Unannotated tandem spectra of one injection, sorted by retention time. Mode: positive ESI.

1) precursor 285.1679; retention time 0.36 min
71.0360 29
73.0331 8
88.0614 28
90.0573 9
100.0380 4
105.0874 4
124.0330 4
141.0613 4
142.0809 9
153.0367 5
155.0283 7
177.0364 61
179.0348 100
194.0650 3
225.0940 7
228.0799 4
229.1014 3
232.0363 4
239.1093 4
243.1055 7
267.1149 13
267.1820 4

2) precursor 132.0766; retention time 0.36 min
58.0689 2
86.0579 2
86.0947 18
87.0529 3
87.0773 2
90.0536 46
114.0645 5
115.0470 2
132.0727 100

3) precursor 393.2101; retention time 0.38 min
112.8952 29
114.8926 62
136.9385 12
138.9359 4
212.8697 4
212.9707 7
252.8589 3
292.8764 17
294.8743 100
294.9290 5
310.8486 3
393.2094 69

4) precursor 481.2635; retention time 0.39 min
136.9398 100
202.9674 7
218.9429 74
234.9156 22
284.9722 8
300.9465 71
316.9202 85
382.9509 19
398.9245 13

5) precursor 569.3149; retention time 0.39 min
112.8957 16
114.8923 14
136.9399 22
166.9514 15
234.9271 7
291.0382 11
292.8764 24
294.8756 17
295.8778 7
307.0133 100
308.0077 6
308.0223 7
316.9261 7
318.9229 7
322.8909 7
332.8958 8
373.0366 11
388.9869 10
389.0135 7
389.0272 13
404.9904 17
470.9173 7
471.0187 48
471.0896 10
471.1632 31
486.9767 12
487.0058 10
533.8231 9

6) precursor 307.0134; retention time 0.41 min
112.8966 2
114.8913 1
136.9421 1
150.9764 1
166.9521 4
208.9724 3
209.0013 1
209.0199 1
209.0613 1
289.0620 1
307.0141 100

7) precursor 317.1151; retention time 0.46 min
136.9394 100
218.9419 50
234.9156 21
317.1138 68

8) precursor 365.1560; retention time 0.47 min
168.9486 3
267.0764 15
267.1018 3
283.0483 100
365.1576 77

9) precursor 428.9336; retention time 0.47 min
112.8965 4
136.9423 5
136.9737 5
166.9493 20
218.9440 3
325.0094 4
330.9594 17
331.0768 8
347.0617 4
369.0012 100
390.9785 11
392.9818 8
393.2984 4
428.9390 29

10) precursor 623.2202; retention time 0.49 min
136.9398 2
219.1734 15
220.1749 5
220.1847 1
316.9233 1
316.9508 2
325.0939 8
337.0916 3
376.9260 2
387.1770 1
387.1937 2
388.1872 2
409.1677 2
425.1347 29
426.1278 2
427.1354 12
442.9965 2
524.9493 5
524.9860 2
525.1717 3
540.9272 3
541.1192 1
561.0582 1
562.6641 1
562.8295 3
563.0223 3
563.0994 2
623.2269 100

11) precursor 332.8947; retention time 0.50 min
136.9396 100
234.9174 87
251.1016 3
332.8949 35

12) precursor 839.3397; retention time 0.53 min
425.1350 51
453.1657 100
839.3395 14

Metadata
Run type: pooled QC
Method: reversed-phase LC-MS QTOF positive mode
Study: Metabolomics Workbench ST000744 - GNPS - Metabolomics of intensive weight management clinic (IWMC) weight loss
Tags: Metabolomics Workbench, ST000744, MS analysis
